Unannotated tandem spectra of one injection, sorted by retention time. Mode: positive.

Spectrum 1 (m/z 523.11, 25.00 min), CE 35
strong (>30%): 347.11

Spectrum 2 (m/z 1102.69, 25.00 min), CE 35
strong (>30%): 665.35 666.32 1084.67
medium (5-30%): 485.27 486.26 607.36 647.32 648.34 893.49 1044.64

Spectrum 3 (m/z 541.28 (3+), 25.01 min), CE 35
strong (>30%): 736.84
medium (5-30%): 491.71 498.17 510.02 525.94 680.61 737.46
weak (<5%): 482.28

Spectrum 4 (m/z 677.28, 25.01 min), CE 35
strong (>30%): 522.31 659.28
medium (5-30%): 293.57 478.47 492.00 520.26 524.26 557.58 627.11 645.31

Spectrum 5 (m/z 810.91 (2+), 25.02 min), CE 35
strong (>30%): 680.07 736.60
medium (5-30%): 666.09 722.66 737.51 787.87 788.64 1065.49 1164.53 1165.56

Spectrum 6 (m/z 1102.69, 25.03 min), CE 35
strong (>30%): 665.31 666.33
medium (5-30%): 485.34 486.42 647.30 648.29 892.50 1044.53 1083.60 1084.60

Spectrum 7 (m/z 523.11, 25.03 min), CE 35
strong (>30%): 347.10

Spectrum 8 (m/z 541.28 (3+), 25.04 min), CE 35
strong (>30%): 736.80
medium (5-30%): 491.64 510.01 525.96 737.42
weak (<5%): 498.22 583.04 680.23

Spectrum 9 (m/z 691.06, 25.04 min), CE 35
strong (>30%): 672.40
medium (5-30%): 310.33 336.20 455.36 456.37 673.43
weak (<5%): 274.12 345.14 496.34 660.76

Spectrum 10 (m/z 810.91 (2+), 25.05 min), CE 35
strong (>30%): 680.10 736.60
medium (5-30%): 665.84 722.62 737.46 787.89 788.61 1065.52 1164.51 1165.51

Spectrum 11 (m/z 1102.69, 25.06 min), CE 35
strong (>30%): 665.24 666.32
medium (5-30%): 485.38 486.37 647.37 648.30 892.41 1044.48 1083.56 1084.64

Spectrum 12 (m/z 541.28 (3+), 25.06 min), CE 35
strong (>30%): 736.78
medium (5-30%): 491.67 510.04 525.98 737.42
weak (<5%): 497.82 498.49 680.19

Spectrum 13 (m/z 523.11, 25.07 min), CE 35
strong (>30%): 347.13

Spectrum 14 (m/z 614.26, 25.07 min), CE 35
strong (>30%): 452.08 581.77 582.58 596.30
medium (5-30%): 195.02 398.98 514.21 540.01 596.95 605.26

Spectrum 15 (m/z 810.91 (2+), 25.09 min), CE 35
strong (>30%): 680.07 736.58
medium (5-30%): 666.04 722.66 737.56 787.94 788.71 1065.53 1164.55 1165.53

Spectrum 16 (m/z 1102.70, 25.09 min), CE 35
strong (>30%): 647.40 665.35 666.36 1044.46 1084.66
medium (5-30%): 485.40 486.27 607.34 648.42 892.45

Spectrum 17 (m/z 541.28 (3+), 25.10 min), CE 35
strong (>30%): 736.76
medium (5-30%): 491.62 509.94 525.81 737.46
weak (<5%): 497.90 680.19

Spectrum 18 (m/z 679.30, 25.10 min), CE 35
strong (>30%): 647.25
medium (5-30%): 464.34 490.23 508.02 522.15 629.17 643.34
weak (<5%): 401.17 611.27 661.23

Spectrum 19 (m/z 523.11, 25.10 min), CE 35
strong (>30%): 347.10

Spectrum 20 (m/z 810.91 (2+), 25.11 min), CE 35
strong (>30%): 680.10 736.35 737.03
medium (5-30%): 666.09 722.66 788.17 793.16 1065.55 1164.58 1221.59

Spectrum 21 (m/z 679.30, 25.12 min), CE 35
strong (>30%): 647.26
medium (5-30%): 464.36 490.26 508.16 522.28 611.24 629.18 643.13
weak (<5%): 401.12 661.30

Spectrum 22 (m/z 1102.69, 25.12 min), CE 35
strong (>30%): 665.30 666.34 1084.68
medium (5-30%): 485.33 486.35 647.29 648.37 892.51 1044.53 1083.69

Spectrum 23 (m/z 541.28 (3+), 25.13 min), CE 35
strong (>30%): 736.82
medium (5-30%): 491.53 509.95 525.77 680.21 737.47
weak (<5%): 482.23 498.47 626.43

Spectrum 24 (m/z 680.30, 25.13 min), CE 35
strong (>30%): 648.26
medium (5-30%): 464.22 465.27 491.28 509.15 522.30 523.27 630.24 644.30 647.41

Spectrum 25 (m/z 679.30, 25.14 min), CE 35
strong (>30%): 647.21
medium (5-30%): 464.23 490.26 508.15 522.16 611.28 629.19 643.12
weak (<5%): 401.21 603.16

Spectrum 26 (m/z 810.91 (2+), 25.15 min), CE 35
strong (>30%): 680.05 736.59
medium (5-30%): 666.11 722.63 737.49 788.19 1065.55 1164.59 1165.65 1221.54

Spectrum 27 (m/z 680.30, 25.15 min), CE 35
strong (>30%): 647.35 648.22
medium (5-30%): 464.30 465.25 491.25 509.20 522.20 523.18 630.22 644.30

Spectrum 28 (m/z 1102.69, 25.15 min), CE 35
strong (>30%): 665.27 666.40
medium (5-30%): 485.31 486.28 647.34 648.42 892.42 1044.57 1083.63 1084.68

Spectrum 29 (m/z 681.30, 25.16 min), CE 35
strong (>30%): 649.26
medium (5-30%): 465.24 466.31 492.24 510.21 523.25 524.23 631.25 645.18 648.44

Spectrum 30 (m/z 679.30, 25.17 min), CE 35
strong (>30%): 647.19
medium (5-30%): 464.30 490.27 508.14 522.18 629.24 643.33
weak (<5%): 401.29 603.34 611.30

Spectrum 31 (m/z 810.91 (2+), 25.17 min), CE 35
strong (>30%): 679.86 680.55 736.36 737.00 1164.57
medium (5-30%): 666.09 722.47 788.11 793.25 1165.58

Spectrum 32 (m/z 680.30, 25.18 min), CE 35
strong (>30%): 648.18
medium (5-30%): 464.23 465.26 490.18 491.32 522.18 523.20 630.32 644.29 647.17

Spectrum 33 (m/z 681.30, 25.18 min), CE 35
strong (>30%): 649.16
medium (5-30%): 465.19 466.31 492.32 523.22 524.17 631.21 645.29
weak (<5%): 510.18 613.23

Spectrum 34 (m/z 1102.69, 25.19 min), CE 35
strong (>30%): 665.28 666.34 1084.69
medium (5-30%): 485.28 486.30 647.33 648.26 892.47 1044.46 1083.82

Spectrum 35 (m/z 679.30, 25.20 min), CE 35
strong (>30%): 522.10 647.26
medium (5-30%): 464.21 490.20 508.11 629.25 643.21
weak (<5%): 401.27 603.28 611.24

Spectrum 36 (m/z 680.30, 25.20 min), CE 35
strong (>30%): 648.26
medium (5-30%): 464.24 465.26 491.21 509.11 522.20 523.25 630.29 644.29 647.41

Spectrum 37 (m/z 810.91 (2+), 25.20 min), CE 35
strong (>30%): 680.09 736.38 737.04
medium (5-30%): 666.07 722.66 788.12 793.50 1065.46 1164.52 1165.56

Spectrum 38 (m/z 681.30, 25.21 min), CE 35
strong (>30%): 649.25
medium (5-30%): 465.32 466.34 492.19 523.21 524.31 631.29 645.18 647.48 648.39

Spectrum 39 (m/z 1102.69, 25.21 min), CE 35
strong (>30%): 665.31 666.31 1084.64
medium (5-30%): 485.28 486.25 647.31 648.26 892.65 1044.52 1084.02

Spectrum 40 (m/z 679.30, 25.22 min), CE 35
strong (>30%): 522.12 647.23
medium (5-30%): 401.19 464.28 490.15 508.12 611.27 629.22 643.21
weak (<5%): 603.25

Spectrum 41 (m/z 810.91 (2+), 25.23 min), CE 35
strong (>30%): 680.17 736.38 737.05
medium (5-30%): 666.09 722.65 788.09 793.15 1065.59 1164.52 1165.56

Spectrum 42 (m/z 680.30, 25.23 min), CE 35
strong (>30%): 648.21
medium (5-30%): 464.24 465.33 491.33 509.14 522.29 523.20 630.37 644.35 647.44

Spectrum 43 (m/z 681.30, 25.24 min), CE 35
strong (>30%): 649.31
medium (5-30%): 466.27 491.32 492.25 523.12 524.15 613.33 631.26 645.20 648.48

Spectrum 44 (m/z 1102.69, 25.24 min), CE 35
strong (>30%): 647.33 648.35 665.27 666.32 1084.63
medium (5-30%): 485.33 486.26 892.40 1044.56 1083.80

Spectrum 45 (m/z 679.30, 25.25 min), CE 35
strong (>30%): 522.23 647.20
medium (5-30%): 464.22 490.23 508.14 611.23 629.19 643.37
weak (<5%): 401.26 603.31

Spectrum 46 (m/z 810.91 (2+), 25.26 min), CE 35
strong (>30%): 680.04 736.38 737.02
medium (5-30%): 665.80 666.64 722.61 788.18 1065.50 1164.59 1165.62

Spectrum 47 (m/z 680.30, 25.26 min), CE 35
strong (>30%): 648.23
medium (5-30%): 464.24 465.33 491.30 509.17 522.19 523.20 630.31 644.32 647.36

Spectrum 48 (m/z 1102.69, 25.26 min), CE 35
strong (>30%): 665.33 666.36 1084.71
medium (5-30%): 485.31 486.28 647.33 648.38 892.41 1044.54 1083.53

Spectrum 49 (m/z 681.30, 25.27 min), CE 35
strong (>30%): 649.33
medium (5-30%): 465.31 466.33 492.26 523.22 524.17 613.27 631.23 645.30 648.35

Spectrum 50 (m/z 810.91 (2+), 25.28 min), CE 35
strong (>30%): 680.10 736.35 737.01 788.14
medium (5-30%): 666.12 722.63 793.30 1065.43 1164.56 1165.63

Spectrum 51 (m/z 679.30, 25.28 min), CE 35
strong (>30%): 647.26
medium (5-30%): 464.27 490.22 508.04 522.29 611.24 629.22 643.17 661.14
weak (<5%): 401.30

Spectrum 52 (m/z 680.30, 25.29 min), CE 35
strong (>30%): 648.24
medium (5-30%): 465.33 491.22 509.09 522.13 523.14 630.31 644.17 647.38
weak (<5%): 612.28

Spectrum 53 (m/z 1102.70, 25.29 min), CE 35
strong (>30%): 665.32 666.39 1084.66
medium (5-30%): 485.34 486.22 607.35 647.24 648.35 892.46 1044.46

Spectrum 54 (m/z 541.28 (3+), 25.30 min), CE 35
strong (>30%): 737.07
medium (5-30%): 491.58 509.94 526.06 680.46 736.45
weak (<5%): 474.97 497.91

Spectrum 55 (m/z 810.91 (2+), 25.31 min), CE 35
strong (>30%): 680.07 736.29 737.01 788.15 1164.62
medium (5-30%): 666.12 722.71 793.61 1165.64 1221.61

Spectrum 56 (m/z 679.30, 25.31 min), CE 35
strong (>30%): 647.22
medium (5-30%): 464.21 490.30 508.10 522.18 629.19 643.30
weak (<5%): 401.21 611.17 619.17

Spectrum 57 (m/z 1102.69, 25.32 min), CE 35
strong (>30%): 485.34 647.30 665.28 666.42 1084.63
medium (5-30%): 486.32 648.35 892.48 1044.56 1083.55

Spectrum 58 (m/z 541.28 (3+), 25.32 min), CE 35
strong (>30%): 737.04
medium (5-30%): 491.62 509.89 525.80 736.35
weak (<5%): 482.22 498.17 583.29 680.31

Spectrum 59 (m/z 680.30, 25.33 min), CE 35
strong (>30%): 648.14
medium (5-30%): 465.23 491.28 509.05 522.16 523.29 630.24 644.27
weak (<5%): 612.15 662.39

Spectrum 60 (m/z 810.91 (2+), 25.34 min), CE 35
strong (>30%): 680.09 736.42 737.03 1164.56
medium (5-30%): 666.14 722.55 727.73 788.07 1065.55 1165.54

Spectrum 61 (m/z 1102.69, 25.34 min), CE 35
strong (>30%): 647.27 665.33 666.30
medium (5-30%): 485.31 486.27 648.27 1043.44 1044.50 1083.61 1084.64

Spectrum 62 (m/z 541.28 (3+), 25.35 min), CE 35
strong (>30%): 736.96
medium (5-30%): 491.67 498.16 510.06 526.10 680.68

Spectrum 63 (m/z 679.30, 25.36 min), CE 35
strong (>30%): 522.19 647.24
medium (5-30%): 464.36 490.31 508.11 611.16 629.23 643.20
weak (<5%): 401.26 619.32

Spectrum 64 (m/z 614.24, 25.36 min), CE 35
strong (>30%): 398.23 399.80 452.36 531.76 582.22 596.30 597.20
medium (5-30%): 451.26 539.89 566.80

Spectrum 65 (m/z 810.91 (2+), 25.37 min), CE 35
strong (>30%): 680.12 736.60
medium (5-30%): 666.07 723.14 737.45 788.13 793.23 1065.57 1164.53 1165.55

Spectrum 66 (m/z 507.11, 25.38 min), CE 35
strong (>30%): 331.11

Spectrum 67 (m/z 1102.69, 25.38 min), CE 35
strong (>30%): 648.33 665.33 666.32 1084.74
medium (5-30%): 485.38 486.32 647.39 892.55 1044.43 1083.82

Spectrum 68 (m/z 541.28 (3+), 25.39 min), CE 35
strong (>30%): 736.76 737.50
medium (5-30%): 491.44 510.11 525.87
weak (<5%): 482.61 492.23 498.17 680.31 680.98

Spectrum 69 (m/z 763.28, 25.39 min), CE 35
strong (>30%): 608.25
medium (5-30%): 606.26 731.20 745.14
weak (<5%): 576.26 624.27 727.16

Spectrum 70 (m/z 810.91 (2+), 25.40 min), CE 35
strong (>30%): 679.83 736.64
medium (5-30%): 665.83 680.54 723.10 788.17 793.22 1065.51 1164.57 1165.55

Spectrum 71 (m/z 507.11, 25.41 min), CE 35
strong (>30%): 331.12

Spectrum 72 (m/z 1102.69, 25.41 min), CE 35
strong (>30%): 665.36 666.37 1044.50 1084.64
medium (5-30%): 485.27 486.30 608.44 647.37 648.41 892.42

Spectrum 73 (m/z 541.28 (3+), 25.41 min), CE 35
strong (>30%): 736.94
medium (5-30%): 491.58 509.86 525.99
weak (<5%): 497.80 680.26

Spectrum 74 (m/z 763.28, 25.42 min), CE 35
strong (>30%): 608.21
medium (5-30%): 606.22 624.28 727.35 731.21 745.17

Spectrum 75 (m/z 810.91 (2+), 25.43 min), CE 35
strong (>30%): 736.57
medium (5-30%): 666.02 679.80 680.51 722.68 737.43 787.89 788.61 1164.57 1165.67

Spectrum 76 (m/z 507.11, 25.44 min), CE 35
strong (>30%): 331.17

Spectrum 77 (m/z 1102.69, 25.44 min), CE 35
strong (>30%): 665.30 666.30 1084.65
medium (5-30%): 485.34 486.41 647.45 648.44 891.78 1044.47 1083.83

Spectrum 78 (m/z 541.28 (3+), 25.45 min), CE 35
strong (>30%): 736.92
medium (5-30%): 491.58 509.86 525.89
weak (<5%): 498.09 680.25

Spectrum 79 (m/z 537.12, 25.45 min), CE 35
strong (>30%): 361.19

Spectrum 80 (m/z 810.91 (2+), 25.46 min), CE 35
strong (>30%): 680.05 736.61
medium (5-30%): 666.04 723.15 737.47 788.18 793.22 1164.52 1165.54 1221.63

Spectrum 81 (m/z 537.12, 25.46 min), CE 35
strong (>30%): 361.18

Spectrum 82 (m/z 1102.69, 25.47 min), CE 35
strong (>30%): 647.29 665.32 666.38
medium (5-30%): 485.34 486.28 648.37 1043.50 1044.57 1083.59 1084.70

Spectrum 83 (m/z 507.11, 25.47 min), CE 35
strong (>30%): 331.19

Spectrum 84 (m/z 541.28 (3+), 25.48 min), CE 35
strong (>30%): 736.64
medium (5-30%): 491.43 509.76 680.23
weak (<5%): 497.98 525.65 583.03 737.37

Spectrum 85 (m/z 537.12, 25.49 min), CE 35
strong (>30%): 361.12

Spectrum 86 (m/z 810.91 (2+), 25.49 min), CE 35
strong (>30%): 679.82 680.57 736.33 737.05 788.07
medium (5-30%): 666.09 722.60 1065.45 1164.56 1165.61

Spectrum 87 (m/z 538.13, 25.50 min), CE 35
strong (>30%): 361.17 362.16

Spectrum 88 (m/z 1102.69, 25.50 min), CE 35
strong (>30%): 648.22 665.34 666.35 1044.47 1084.60
medium (5-30%): 485.36 486.36 607.34 647.27 1083.61

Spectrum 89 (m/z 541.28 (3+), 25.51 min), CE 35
strong (>30%): 363.24 736.40 737.11
medium (5-30%): 362.22 364.18 365.17 491.63 497.90 509.97 529.92

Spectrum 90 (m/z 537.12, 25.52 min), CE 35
strong (>30%): 361.18

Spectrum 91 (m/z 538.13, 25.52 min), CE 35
strong (>30%): 361.21 362.13

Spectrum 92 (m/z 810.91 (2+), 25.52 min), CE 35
strong (>30%): 680.07 736.57
medium (5-30%): 666.07 722.36 788.09 793.30 1065.50 1164.49 1165.52 1221.56

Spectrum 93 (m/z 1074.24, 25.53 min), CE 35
strong (>30%): 485.41 574.13 891.46 906.78

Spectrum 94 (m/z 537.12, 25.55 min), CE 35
strong (>30%): 361.13

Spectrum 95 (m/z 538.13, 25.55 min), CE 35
strong (>30%): 361.19 362.17

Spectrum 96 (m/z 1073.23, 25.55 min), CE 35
strong (>30%): 773.48

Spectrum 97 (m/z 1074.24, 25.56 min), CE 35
strong (>30%): 678.55 959.71
medium (5-30%): 485.47 970.50

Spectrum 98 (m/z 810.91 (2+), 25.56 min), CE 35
strong (>30%): 680.08 736.32 737.01
medium (5-30%): 666.12 722.65 787.97 793.15 1164.59 1165.58 1221.47

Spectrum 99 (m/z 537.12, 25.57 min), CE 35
strong (>30%): 361.16

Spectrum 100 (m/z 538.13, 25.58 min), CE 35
strong (>30%): 361.16 362.15

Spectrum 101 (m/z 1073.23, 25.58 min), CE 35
strong (>30%): 732.45

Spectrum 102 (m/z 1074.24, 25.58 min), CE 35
strong (>30%): 803.54 855.63 942.12 1046.02

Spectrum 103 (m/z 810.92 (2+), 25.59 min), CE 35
strong (>30%): 736.59
medium (5-30%): 666.06 679.84 680.50 722.47 727.76 788.20 1065.58 1164.64 1165.66

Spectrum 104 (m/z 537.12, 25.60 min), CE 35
strong (>30%): 361.15

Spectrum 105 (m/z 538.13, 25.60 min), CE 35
strong (>30%): 361.18 362.12

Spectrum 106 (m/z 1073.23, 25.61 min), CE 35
strong (>30%): 713.92 790.44 1037.56

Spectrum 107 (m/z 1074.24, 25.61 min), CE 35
strong (>30%): 426.68 736.74
medium (5-30%): 912.57

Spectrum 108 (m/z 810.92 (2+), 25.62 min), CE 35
strong (>30%): 680.09 736.56
medium (5-30%): 666.18 722.76 737.48 787.86 788.68 793.27 1164.53 1165.57

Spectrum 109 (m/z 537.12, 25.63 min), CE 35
strong (>30%): 361.19

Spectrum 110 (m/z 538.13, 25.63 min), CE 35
strong (>30%): 361.21 362.18

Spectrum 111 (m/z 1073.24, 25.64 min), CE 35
strong (>30%): 964.40 1029.60

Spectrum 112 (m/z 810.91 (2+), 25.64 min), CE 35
strong (>30%): 679.91 736.59
medium (5-30%): 666.11 680.54 722.61 737.44 788.14 793.21 1164.59 1165.63

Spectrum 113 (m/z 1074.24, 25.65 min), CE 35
strong (>30%): 934.54 1041.43

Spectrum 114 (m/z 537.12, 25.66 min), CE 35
strong (>30%): 361.16

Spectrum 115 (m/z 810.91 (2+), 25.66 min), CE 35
strong (>30%): 680.17 736.58
medium (5-30%): 666.17 722.66 737.47 787.87 788.47 1065.48 1164.55 1165.66

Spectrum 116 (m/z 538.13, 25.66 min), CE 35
strong (>30%): 361.17 362.11

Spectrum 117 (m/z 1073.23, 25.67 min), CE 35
strong (>30%): 1054.52
medium (5-30%): 752.96

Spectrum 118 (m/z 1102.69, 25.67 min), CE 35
strong (>30%): 665.26 666.30 1084.84
medium (5-30%): 485.31 486.25 647.39 648.48 892.45 1044.55 1083.52

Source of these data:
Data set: Comparison of leaf metabolites among spinach varieties 2
Accession: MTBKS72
